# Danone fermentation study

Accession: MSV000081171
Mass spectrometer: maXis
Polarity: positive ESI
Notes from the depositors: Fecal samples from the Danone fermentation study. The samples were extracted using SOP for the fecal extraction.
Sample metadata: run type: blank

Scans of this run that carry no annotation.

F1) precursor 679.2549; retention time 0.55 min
365.1346 100
337.1030 59
366.1386 18
338.1068 18
339.1052 5
337.0387 4
610.9571 3
675.7985 3
86.8666 3
365.0862 3

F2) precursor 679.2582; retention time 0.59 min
365.1362 100
337.1049 51
366.1396 18
338.1112 11
405.4810 3
401.8979 2
575.4129 2
336.7861 2
366.0694 2
632.9953 2

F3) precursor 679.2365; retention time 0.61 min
365.1342 100
337.1053 48
366.1371 22
338.1112 8
367.1390 6
530.5275 4
586.7477 3
595.5078 3
243.0950 3
504.1472 3

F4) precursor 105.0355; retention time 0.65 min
105.0323 100
95.0496 12
91.9566 8
77.0390 5
103.0520 5

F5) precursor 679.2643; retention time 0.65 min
365.1367 100
337.1011 56
366.1395 36
338.1093 24
367.1443 8
365.0494 6
524.2872 6
398.8662 4
506.7024 3
244.1157 3

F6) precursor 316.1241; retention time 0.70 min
149.0594 100
150.0619 15
105.0334 11
314.1262 1

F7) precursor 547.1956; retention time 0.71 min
337.1049 100
233.0791 21
338.1049 12
339.1126 7
337.0568 5
526.9951 4
105.0317 4
218.9613 3
367.3567 3
209.0318 2

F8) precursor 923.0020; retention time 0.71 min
789.9905 100
677.9720 63
565.9626 42
247.9296 34
321.9289 21
790.9818 17
250.9115 16
545.9556 14
453.9481 14
245.9361 13

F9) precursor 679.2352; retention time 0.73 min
365.1332 100
337.1020 39
366.1405 30
338.1030 18
365.0868 6
334.0927 5
367.1572 3
434.0847 3
179.0052 3
637.5278 3

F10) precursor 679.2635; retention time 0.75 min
365.1345 100
337.1053 41
366.1405 20
338.1055 6
541.0376 3
163.0750 3
367.1427 3
158.1379 3
370.0412 2
173.0104 2

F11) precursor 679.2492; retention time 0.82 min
365.1361 100
337.1023 48
366.1360 18
338.1054 8
661.1782 4
520.9362 4
365.0291 3
551.2455 3
590.2311 3
233.0780 3

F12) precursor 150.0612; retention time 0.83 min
105.0330 100
150.0620 21
132.0021 15
95.0481 11
140.9528 9
77.0411 7

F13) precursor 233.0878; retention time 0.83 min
209.0636 100
215.0253 66
197.0160 39
105.0361 35
210.9318 19
134.0150 18
182.9932 18
111.0727 16
218.0695 15
149.0618 14

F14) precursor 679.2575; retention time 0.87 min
365.1361 100
337.1039 61
366.1425 30
338.1031 10
367.1437 7
540.4172 6
336.9850 4
591.9555 3
604.7180 3
171.0095 3

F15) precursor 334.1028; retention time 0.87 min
149.0594 100
150.0653 13
149.0332 5
137.0450 5
315.1293 5
326.7169 4
168.9223 3
330.8452 3
215.0268 3
85.1016 3

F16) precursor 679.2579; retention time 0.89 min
365.1351 100
337.1058 53
338.1059 14
366.1400 12
367.1406 5
365.0813 3
359.6865 3
226.0172 2
466.8356 2
526.2379 2

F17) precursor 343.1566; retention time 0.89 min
163.0741 100
105.0329 25
164.0760 10
121.0678 3
151.0339 3
179.0027 2
207.0148 2
332.8641 2
313.1393 2
77.0368 2

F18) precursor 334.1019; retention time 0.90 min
149.0601 100
334.0979 18
150.0636 15
105.0328 9
113.1338 3
319.3743 3
151.0947 3
307.1142 2
315.1189 2
144.9959 2

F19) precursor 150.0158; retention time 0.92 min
105.0347 100
150.0148 43
95.0515 19
84.9648 11
106.0334 9
122.0245 9
77.0381 8
120.9823 7

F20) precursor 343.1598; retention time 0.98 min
163.0762 100
105.0333 36
164.0777 13
197.0152 6
327.9146 5
215.0292 4
315.8682 4
209.1115 4
149.0534 4
264.9828 4

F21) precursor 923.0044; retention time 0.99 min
923.0087 100
789.9916 68
677.9785 40
565.9624 31
247.9336 22
321.9266 14
453.9506 12
245.9360 11
229.9205 10
790.9957 10

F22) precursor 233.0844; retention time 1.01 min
105.0333 100
209.0677 42
160.9908 42
197.0138 40
215.0256 35
95.0478 20
178.9960 19
112.9894 18
162.9687 17
186.0074 15

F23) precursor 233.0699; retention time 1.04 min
105.0359 100
215.0234 68
190.9498 29
196.9985 28
149.0637 27
151.9916 27
139.0731 25
163.0770 24
166.9704 23
106.0346 22

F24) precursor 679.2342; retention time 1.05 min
365.1365 100
337.1050 42
338.1089 13
366.1386 11
365.0414 4
163.0962 4
488.7306 4
480.2532 3
525.0181 3
429.9397 3

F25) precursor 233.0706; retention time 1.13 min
105.0326 100
215.0269 60
197.0078 39
209.0615 36
119.0375 27
200.0619 18
179.1668 16
106.0349 15
194.0486 15
216.0351 15

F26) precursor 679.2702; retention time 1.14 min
365.1364 100
337.1013 54
366.1421 20
338.1050 15
105.0321 3
620.8294 3
337.1486 3
364.0533 2
367.1023 2
391.0902 2

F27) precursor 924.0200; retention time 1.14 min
922.0090 100
789.9915 10
677.9723 10
247.9334 5
924.0173 3
565.9606 2
321.9272 2
678.9588 2
453.9477 2
229.9257 2

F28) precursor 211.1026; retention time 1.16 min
149.0582 100
105.0325 81
150.0626 21
193.1362 12
188.0770 8
205.0385 8
172.0558 7
95.0526 6
106.0348 6
93.0726 5

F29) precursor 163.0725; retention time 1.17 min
105.0331 100
106.0333 27
155.1081 17
117.0587 17
115.9131 15
117.9830 10

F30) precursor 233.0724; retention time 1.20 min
105.0325 100
209.0676 79
215.0219 46
163.0824 30
218.0697 30
181.0070 25
226.9640 23
197.0192 20
205.9205 20
84.9591 20

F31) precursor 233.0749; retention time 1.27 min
233.0768 100
105.0331 18
215.0179 7
197.0167 7
209.0669 6
119.8781 4
216.9352 3
217.0767 3
117.9555 3
214.9744 3

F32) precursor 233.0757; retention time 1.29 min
233.0785 100
215.0240 20
209.0689 10
105.0310 6
197.0100 6
179.0054 5
199.9072 5
177.0090 5
181.0273 5
209.9988 5

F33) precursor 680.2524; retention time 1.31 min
365.1345 100
337.1054 43
366.1413 22
338.0993 5
367.1435 3
531.7626 3
614.1583 3
339.1158 3
634.8226 3
459.4863 2

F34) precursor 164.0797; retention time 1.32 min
105.0347 100
164.0787 20
129.0535 15
104.0140 14
140.9797 13
119.9728 10
158.9869 10
122.0575 9

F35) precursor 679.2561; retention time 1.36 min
365.1348 100
337.1038 59
366.1397 17
338.1099 11
367.1438 8
535.0892 3
363.1587 3
407.9457 3
214.8737 3
337.1469 3

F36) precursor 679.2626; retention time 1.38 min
365.1364 100
337.1045 48
366.1413 22
338.1100 8
625.9811 3
206.8476 3
456.8338 3
501.9084 3
126.0552 2
491.2812 2

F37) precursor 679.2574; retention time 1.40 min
365.1354 100
337.1062 36
366.1400 18
338.1096 9
163.0749 3
488.5017 2
215.9199 2
382.9423 2
616.2236 2
620.8745 2

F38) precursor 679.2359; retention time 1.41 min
365.1363 100
337.1048 50
366.1376 11
338.0932 4
365.0781 3
338.1105 3
367.1433 3
482.2954 2
160.9915 2
418.3569 2

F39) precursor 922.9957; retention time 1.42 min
789.9906 100
677.9730 83
565.9608 36
321.9270 26
453.9525 24
247.9317 20
319.9355 18
341.9325 15
250.9109 15
339.9395 15

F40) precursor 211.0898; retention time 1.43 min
149.0606 100
105.0329 34
106.0375 14
150.0625 10
84.9629 8
104.9996 7
167.0580 7
95.0502 6
183.9875 5
134.9837 5

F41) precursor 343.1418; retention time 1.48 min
163.0754 100
105.0322 23
164.0799 15
163.0466 8
290.9146 4
319.8762 4
221.0298 3
341.2578 3
267.0076 3
215.0231 3

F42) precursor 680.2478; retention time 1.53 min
365.1342 100
337.1021 57
366.1401 20
243.0988 6
581.0943 5
338.1131 5
367.1412 4
425.0750 3
367.4070 3
511.4063 3

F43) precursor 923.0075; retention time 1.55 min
923.0129 100
789.9878 86
677.9728 49
565.9664 30
247.9312 29
250.9106 19
321.9305 18
790.9907 14
453.9520 12
433.9450 11

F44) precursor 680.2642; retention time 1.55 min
365.1354 100
337.1051 58
366.1388 15
338.1088 9
337.0573 5
367.1574 5
414.7818 3
138.8572 3
215.0239 2
367.0995 2

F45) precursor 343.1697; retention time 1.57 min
163.0752 100
105.0325 16
164.0807 10
163.0494 3
313.1068 2
282.8880 2
118.9261 2
265.0286 2
319.9297 2
149.0614 2

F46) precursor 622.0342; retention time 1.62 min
622.0255 100
269.9354 13
351.9079 12
442.9904 11
198.9657 10
331.9540 9
399.1047 9
413.1669 9
227.9232 9
582.6385 9

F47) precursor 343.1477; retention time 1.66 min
163.0750 100
105.0338 28
164.0795 14
212.9862 5
283.0291 3
169.9686 3
235.0912 3
327.8659 3
133.0295 2
257.0227 2

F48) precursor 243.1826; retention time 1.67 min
243.1851 100
102.0906 61
237.0477 20
223.1049 15
163.9922 11
157.9968 10
228.0611 10
139.0405 9
197.0197 9
106.0369 9

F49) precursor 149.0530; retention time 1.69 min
105.0337 100
105.0100 11
113.0711 9
132.0022 8
126.9719 6
116.0025 6
122.0193 5
106.0345 4
111.0821 4

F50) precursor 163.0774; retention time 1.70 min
105.0333 100
163.0736 84
117.9786 19
135.9895 11
130.0454 8
123.9494 8
139.9770 8
99.0450 7

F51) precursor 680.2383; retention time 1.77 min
365.1343 100
337.1033 62
366.1435 21
338.1076 5
367.1327 4
367.1675 4
617.0420 3
366.0997 3
531.8521 3
352.8600 3

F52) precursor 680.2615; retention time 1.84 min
365.1347 100
337.1049 80
366.1374 27
367.1459 16
338.1085 11
406.7943 5
339.1013 4
435.2281 4
467.4958 4
364.9347 4

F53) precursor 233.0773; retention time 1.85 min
233.0775 100
209.0635 12
215.0180 8
197.0121 6
113.9621 5
105.0256 4
129.0807 4
179.0000 4
157.0506 3
157.1166 3

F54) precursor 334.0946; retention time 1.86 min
149.0582 100
150.0640 17
105.0304 15
334.0948 13
197.0075 8
313.1273 6
289.8869 6
218.0667 6
269.0079 6
202.0425 5

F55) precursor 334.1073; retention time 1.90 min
149.0591 100
105.0322 9
151.1038 6
150.0619 6
285.0654 4
160.9836 4
106.0443 3
178.9976 3
329.9848 3
310.0053 3

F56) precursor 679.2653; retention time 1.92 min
365.1335 100
337.1052 74
366.1360 32
338.1077 15
149.0575 7
267.0589 6
365.0804 5
367.1390 5
474.3795 5
658.0196 4

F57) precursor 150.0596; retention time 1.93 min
105.0324 100
150.0629 63
106.0362 18
132.0033 11
146.0351 11
122.0217 6
107.0949 5

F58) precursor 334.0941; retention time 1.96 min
149.0603 100
334.0944 15
105.0341 12
150.0634 10
149.1126 4
257.1047 4
265.9071 3
151.0844 3
185.0089 3
311.1546 3

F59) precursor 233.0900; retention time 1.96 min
105.0327 100
209.0649 95
197.0096 70
218.0691 66
215.0245 58
191.0289 41
106.0379 33
196.9552 29
163.1542 21
172.0653 21

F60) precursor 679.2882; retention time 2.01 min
365.1350 100
337.1047 55
366.1428 23
338.1073 11
367.1469 5
300.2903 3
585.9918 3
171.0642 3
370.9260 3
539.6734 3

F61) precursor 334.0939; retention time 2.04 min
149.0600 100
105.0349 29
150.0622 24
334.0959 19
197.0104 9
95.0481 5
273.0778 5
283.0699 4
213.0567 4
273.9652 4

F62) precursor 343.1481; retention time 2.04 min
163.0753 100
105.0337 27
164.0779 10
283.0378 5
163.0441 4
244.9791 4
300.9373 4
332.1919 3
301.0020 3
340.9904 3

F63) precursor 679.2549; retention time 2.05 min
365.1345 100
337.1031 50
366.1382 22
338.1109 10
367.1418 5
339.1105 5
365.0809 4
500.0223 3
542.5164 3
564.6616 3

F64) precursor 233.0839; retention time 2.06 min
209.0649 100
105.0327 58
215.0198 30
171.0675 25
220.0850 20
136.9366 18
197.0113 17
163.0828 16
106.0444 15
210.9274 15

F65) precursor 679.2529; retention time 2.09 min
365.1344 100
337.1031 39
366.1335 22
338.1094 12
193.1061 3
368.1450 3
366.0604 3
561.7432 2
243.1066 2
338.8466 2

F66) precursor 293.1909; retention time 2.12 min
193.1390 100
293.1913 93
102.0917 29
202.1072 24
123.1193 22
197.0083 12
206.1477 11
233.0756 10
174.9964 8
243.1384 8

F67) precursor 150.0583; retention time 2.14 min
105.0334 100
150.0621 64
106.0358 18
105.0154 14
91.0521 11
131.9998 10
102.9693 8
113.9635 7

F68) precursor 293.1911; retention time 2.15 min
293.1919 100
193.1382 38
202.1103 22
102.0912 18
223.0675 8
271.9176 7
285.0623 7
123.1186 7
233.0811 7
279.9107 6

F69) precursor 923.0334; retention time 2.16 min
789.9949 100
677.9730 56
565.9615 41
247.9298 30
790.9982 23
321.9280 20
342.9180 16
451.9557 15
543.9623 14
411.9391 13

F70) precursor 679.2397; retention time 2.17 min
365.1357 100
337.1041 54
366.1418 16
338.1069 11
365.0909 6
367.1423 6
596.3870 3
670.0219 3
296.3578 2
532.4955 2

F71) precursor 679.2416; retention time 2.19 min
365.1355 100
337.1029 48
366.1430 18
338.1088 9
367.1437 5
244.8074 3
572.1994 2
512.5779 2
467.0305 2
611.4739 2

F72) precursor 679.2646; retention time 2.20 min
365.1352 100
337.1044 62
366.1415 24
338.1069 9
365.0801 4
197.0228 3
105.0313 3
302.0840 3
297.1089 3
329.8431 3

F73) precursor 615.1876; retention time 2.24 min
337.1040 100
338.1057 30
301.0711 11
339.1121 5
298.8991 4
484.9746 2
192.8858 2
156.0082 2
409.0091 2
303.0632 2

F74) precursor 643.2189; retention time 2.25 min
365.1377 100
105.0322 15
149.0594 13
243.0867 10
532.1837 10
164.9298 10
454.6947 10
472.7326 9
595.0170 9
196.9707 9

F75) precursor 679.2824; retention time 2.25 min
365.1344 100
337.1034 45
366.1393 19
338.0965 6
367.1468 4
522.8477 3
359.2946 2
337.0231 2
390.9018 2
573.6071 2

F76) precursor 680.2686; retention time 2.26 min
365.1367 100
337.1070 46
366.1402 21
338.1079 10
367.1388 5
562.9373 3
152.8640 3
149.0558 2
339.0994 2
366.1046 2

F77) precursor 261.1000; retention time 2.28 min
105.0321 100
192.9899 83
174.9839 52
195.9894 48
236.9496 42
202.9351 39
238.9829 39
221.0356 38
178.9373 33
121.0627 32

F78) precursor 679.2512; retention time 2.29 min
365.1376 100
337.1046 66
366.1410 26
338.1056 12
367.1399 4
235.0735 3
409.1017 2
163.0714 2
282.0844 2
360.8773 2

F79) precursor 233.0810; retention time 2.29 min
233.0788 100
215.0241 13
105.0337 11
216.0338 9
197.0089 8
160.9859 5
200.0630 5
209.0604 5
178.9962 5
206.9673 4

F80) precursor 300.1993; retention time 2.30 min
300.1971 100
193.1387 65
250.1512 32
143.0952 31
216.1256 30
202.1071 16
123.1176 15
237.9837 14
276.7300 13
168.1030 11

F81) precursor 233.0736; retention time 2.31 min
215.0237 100
105.0338 77
173.0754 32
172.9481 31
218.0647 24
195.0063 21
149.0367 18
177.0398 18
155.0029 17
228.9647 15

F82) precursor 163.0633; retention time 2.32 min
105.0333 100
105.0521 24
77.0391 20
148.0609 17
97.0072 13
127.0506 12
139.9839 12

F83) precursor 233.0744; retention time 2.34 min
209.0678 100
105.0331 71
215.0254 71
197.0155 58
218.0735 51
116.9972 43
201.1057 31
210.0990 31
205.0442 30
121.0662 27

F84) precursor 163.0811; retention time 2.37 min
105.0356 100
117.9608 13
102.9530 13
116.9647 12
81.0693 12
139.9768 10

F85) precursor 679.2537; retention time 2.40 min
365.1367 100
337.1049 42
338.1049 16
366.1371 9
367.1428 4
339.1065 3
420.9318 3
598.0197 3
288.1482 3
524.9940 2

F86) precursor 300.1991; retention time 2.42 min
193.1376 100
300.1980 75
202.1098 32
123.1180 22
102.0921 22
216.1221 22
159.0705 10
81.0713 8
103.0971 7
176.0947 5

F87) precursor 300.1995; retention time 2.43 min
300.2024 100
193.1398 93
102.0904 23
202.1067 20
216.1220 15
159.0647 14
123.1155 9
101.0232 9
81.0677 8
133.0515 6

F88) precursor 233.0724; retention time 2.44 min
105.0317 100
215.0258 28
209.0676 20
206.0052 15
219.0723 12
170.0437 11
172.9534 11
197.0156 10
208.9325 10
133.1072 10

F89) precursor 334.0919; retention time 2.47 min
149.0588 100
150.0611 18
105.0340 18
197.0123 8
224.9738 6
160.9893 5
151.1091 5
238.1987 5
313.0535 5
178.9897 4

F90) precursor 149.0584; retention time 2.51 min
149.0604 100
105.0328 33
106.0360 3
95.0449 2
129.0566 2

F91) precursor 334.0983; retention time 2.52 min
149.0603 100
150.0666 25
197.0102 9
105.0287 7
215.0167 6
77.0415 5
149.0172 5
233.9549 5
197.0915 4
268.0521 4

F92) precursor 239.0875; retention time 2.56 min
239.0869 100
105.0352 22
163.0755 19
221.1781 10
236.0076 10
127.0093 9
117.0869 9
179.0022 9
231.9555 8
235.0661 7

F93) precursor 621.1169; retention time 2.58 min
337.1035 100
338.1063 17
334.1001 4
565.0306 2
339.1123 2
340.9664 2
448.9964 2
338.2065 2
358.9978 2
319.0412 2

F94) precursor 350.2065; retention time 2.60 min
350.2089 100
250.1533 49
243.1452 24
202.1086 15
216.1191 14
159.0709 13
123.1225 11
176.0949 11
163.0717 10
300.8867 8

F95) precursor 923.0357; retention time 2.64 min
789.9891 100
677.9739 60
565.9584 33
247.9318 30
453.9463 16
545.9608 15
250.9093 14
790.9973 14
657.9760 14
451.9641 13

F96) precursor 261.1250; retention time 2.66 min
180.0055 100
106.0294 91
147.8549 89
210.9769 86
243.0812 83
252.0220 80
229.0377 77
102.0899 74
105.0328 63
258.0400 54

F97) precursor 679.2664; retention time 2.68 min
365.1352 100
337.1041 50
366.1380 28
338.1100 6
365.0813 5
224.0848 3
215.0252 3
119.0545 2
365.0567 2
523.0367 2

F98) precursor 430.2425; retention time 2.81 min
430.2484 100
216.1235 76
407.0450 20
123.1177 12
149.0611 10
105.0356 10
396.8101 9
428.1375 8
135.9676 7
364.0698 7

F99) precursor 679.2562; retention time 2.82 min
365.1362 100
337.1071 55
366.1380 20
338.1049 9
243.1152 4
365.0803 4
637.3448 3
421.0045 3
144.0652 2
410.0063 2

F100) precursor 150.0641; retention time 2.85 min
105.0328 100
150.0653 73
95.0476 15
77.0405 13
89.0631 12
103.0024 10
132.0028 9
134.9745 9
105.0677 8
106.0410 8
